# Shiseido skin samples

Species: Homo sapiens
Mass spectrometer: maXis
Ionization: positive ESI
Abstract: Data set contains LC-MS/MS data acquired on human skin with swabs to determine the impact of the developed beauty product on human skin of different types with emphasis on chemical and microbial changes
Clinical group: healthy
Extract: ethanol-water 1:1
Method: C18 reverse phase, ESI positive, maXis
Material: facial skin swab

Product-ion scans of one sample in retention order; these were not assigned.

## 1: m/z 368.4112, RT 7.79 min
101.059:36 196.970:50 198.863:100 215.127:34 295.266:32 327.182:8 327.226:39 333.197:50

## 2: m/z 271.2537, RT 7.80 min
113.132:17 117.095:17 124.086:11 145.119:11 199.168:16 233.204:11 242.983:9 251.238:12 254.260:12 271.256:100

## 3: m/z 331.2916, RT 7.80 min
95.014:100 117.070:93 181.193:34 196.847:80 245.220:27 271.251:49 293.889:55 307.809:93

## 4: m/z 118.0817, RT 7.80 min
118.084:100

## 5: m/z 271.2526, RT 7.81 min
95.077:28 95.097:38 101.057:84 107.084:27 109.100:100 117.092:54 136.103:31 200.168:24 209.224:24 213.183:37

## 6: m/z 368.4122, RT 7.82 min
99.115:95 101.065:97 109.064:64 225.113:83 315.013:76 321.150:71 323.323:86 326.949:44 329.166:100 334.859:89

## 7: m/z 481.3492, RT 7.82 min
161.135:100 198.856:100 339.837:80 415.055:60 460.788:59 463.750:76 479.345:65

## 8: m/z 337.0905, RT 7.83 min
80.949:100 162.902:80 229.072:25 287.153:45

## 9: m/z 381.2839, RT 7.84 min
80.947:76 93.067:87 126.082:81 176.146:100 225.044:54 227.088:72 299.278:86 357.223:81 379.275:70 379.322:59

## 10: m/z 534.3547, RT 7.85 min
99.081:30 115.074:23 157.122:100 175.132:31 215.163:42 233.175:25 273.205:16 291.216:16 331.247:16 429.279:14

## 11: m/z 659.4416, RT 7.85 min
117.091:100 166.142:17 175.133:49 233.179:17 291.211:20 313.196:26 389.245:17 409.320:20 563.387:24 621.459:18

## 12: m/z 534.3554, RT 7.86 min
81.030:44 99.080:44 117.090:71 157.122:100 158.127:29 175.131:53 215.162:66 233.173:76 371.236:34 429.289:31

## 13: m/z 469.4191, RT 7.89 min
125.060:10 147.116:10 190.171:11 226.216:100 227.214:22 269.255:69 270.241:20 287.269:75 451.412:19 452.429:15

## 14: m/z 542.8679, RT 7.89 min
99.079:100 117.091:20 157.121:86 184.079:18 206.143:44 215.163:37 235.163:48 253.217:20 322.216:17 415.215:17

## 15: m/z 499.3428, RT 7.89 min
109.100:89 161.129:100 266.255:89 294.795:70 333.324:65 356.234:93 365.305:87 381.271:89 441.237:77 456.235:62

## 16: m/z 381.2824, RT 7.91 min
155.121:17 348.258:100 379.281:65

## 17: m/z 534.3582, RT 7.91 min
81.027:29 117.090:58 157.123:100 175.122:30 203.131:31 233.166:35 291.230:27 343.762:36 353.241:29 455.233:34

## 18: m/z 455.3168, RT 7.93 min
115.079:100 142.940:71 163.151:100 183.009:68 222.144:57 227.174:73 307.264:66 320.866:65 325.235:62 438.261:79

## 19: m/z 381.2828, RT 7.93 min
203.227:16 237.143:67 242.067:54 316.859:100 347.209:61 350.845:83

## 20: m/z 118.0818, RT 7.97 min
100.513:32 118.085:100

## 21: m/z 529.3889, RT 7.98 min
123.123:44 125.134:43 160.137:35 161.128:38 215.178:34 242.846:32 249.197:43 263.200:38 293.229:46 527.381:100

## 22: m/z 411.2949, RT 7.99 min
124.034:76 135.110:60 140.068:59 175.147:78 177.973:100 198.181:66 267.144:46 312.145:15 369.856:64 409.253:46

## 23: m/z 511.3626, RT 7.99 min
177.159:65 187.147:32 203.178:100 247.175:33 263.194:48 273.186:29 293.067:31 451.352:42 490.805:31 509.444:29

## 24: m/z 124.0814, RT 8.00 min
104.101:100

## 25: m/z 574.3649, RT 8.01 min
99.080:100 157.123:39 207.131:29 260.118:29 264.187:30 322.216:29 536.762:32 553.362:55 571.420:44 572.400:52

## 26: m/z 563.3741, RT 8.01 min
81.032:39 115.074:25 117.089:28 157.122:100 158.124:44 175.136:41 215.163:19 233.169:17 331.240:21 371.232:15

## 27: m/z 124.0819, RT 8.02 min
79.092:1 84.058:7 124.086:100

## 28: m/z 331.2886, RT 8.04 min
101.041:40 162.907:27 163.144:36 203.181:28 231.053:45 284.811:30 286.804:41 313.290:100 319.207:29 329.191:37

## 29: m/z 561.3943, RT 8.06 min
99.078:32 115.070:18 117.090:31 157.121:100 175.132:37 233.174:46 291.220:25 292.217:20 371.237:22 429.287:25

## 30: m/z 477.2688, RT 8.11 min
272.022:6 285.236:6 294.831:4 307.108:7 364.842:6 397.328:100 398.330:18

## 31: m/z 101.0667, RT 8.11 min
99.001:32 101.069:100

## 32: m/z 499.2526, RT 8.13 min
117.090:39 150.062:49 184.098:74 190.903:44 221.117:53 287.199:38 324.813:90 419.373:100 423.243:50 497.352:47

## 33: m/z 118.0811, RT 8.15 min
117.519:18 118.086:100

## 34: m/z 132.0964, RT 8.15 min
86.093:100 112.017:81 118.968:73

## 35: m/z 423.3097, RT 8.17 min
119.082:59 171.028:73 195.064:64 205.189:64 265.068:63 303.944:59 381.215:60 395.235:95 400.229:100 421.329:63

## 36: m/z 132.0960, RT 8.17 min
90.505:18 99.510:68 100.508:42 108.516:100 109.513:77 118.522:17 120.081:15 121.020:26

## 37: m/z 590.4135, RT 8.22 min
81.030:31 99.077:52 117.089:61 157.122:100 175.135:45 215.161:34 233.173:41 291.218:22 331.248:20 487.322:20

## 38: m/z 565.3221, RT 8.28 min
323.111:8 337.104:12 349.199:7 366.314:7 381.186:6 485.382:100 485.496:6 486.388:29 487.371:9 487.396:6

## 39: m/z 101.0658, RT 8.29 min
101.071:100

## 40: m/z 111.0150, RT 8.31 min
90.000:33 99.510:100 107.510:36 108.515:61 109.514:49

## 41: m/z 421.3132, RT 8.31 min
140.984:51 170.152:78 203.179:77 216.925:43 281.074:65 282.890:55 329.857:57 377.708:100 401.361:58 419.233:52

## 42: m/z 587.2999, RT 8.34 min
117.090:65 133.082:91 175.132:63 247.935:84 283.173:91 341.842:65 507.420:100 517.382:76 569.672:69 585.518:78

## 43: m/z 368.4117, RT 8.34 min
189.081:50 331.209:90 344.186:100

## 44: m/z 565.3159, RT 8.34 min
115.074:8 147.116:7 173.106:9 282.274:6 302.705:12 324.796:10 355.334:7 429.275:6 485.382:100 486.383:31

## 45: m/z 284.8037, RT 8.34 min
196.971:86 206.967:98 214.985:70 216.980:63 219.986:100 227.199:54 238.010:66 238.998:56 266.877:59 267.270:77

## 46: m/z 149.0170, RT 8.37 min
116.971:100

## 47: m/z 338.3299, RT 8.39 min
97.099:71 109.099:100 111.086:66 114.094:62 135.113:69 139.140:67 268.257:68 303.303:52 321.307:87 322.324:75

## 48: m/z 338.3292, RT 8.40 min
97.101:13 125.097:37 128.135:17 135.117:42 156.141:24 198.186:16 303.302:43 321.316:100 322.317:25 323.316:15

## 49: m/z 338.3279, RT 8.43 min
156.139:90 170.023:25 170.994:86 185.890:67 211.205:85 277.113:55 280.871:43 322.367:100 336.213:45

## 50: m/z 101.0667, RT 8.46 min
101.068:100 101.097:27

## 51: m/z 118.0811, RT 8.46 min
82.356:100

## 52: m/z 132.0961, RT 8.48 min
86.096:100 100.013:38 106.067:75 118.019:43 119.988:39

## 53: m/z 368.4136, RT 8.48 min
131.117:100 169.936:21 240.915:79 250.146:70 252.872:58 284.293:98 297.182:80 299.919:67 324.321:27 366.404:76

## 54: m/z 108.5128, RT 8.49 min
93.044:92 99.510:19 108.515:100

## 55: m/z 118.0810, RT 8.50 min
117.070:19 118.084:100

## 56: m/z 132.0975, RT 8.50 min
84.945:17 86.098:51 98.959:15 109.016:31 132.100:100

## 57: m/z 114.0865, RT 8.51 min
96.042:75 111.012:100

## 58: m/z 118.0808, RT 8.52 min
100.999:14 102.193:5 108.519:17 118.082:100

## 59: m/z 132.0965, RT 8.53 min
86.095:100 112.015:42 116.970:25 120.024:34

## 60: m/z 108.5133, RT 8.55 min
85.785:95 91.077:100
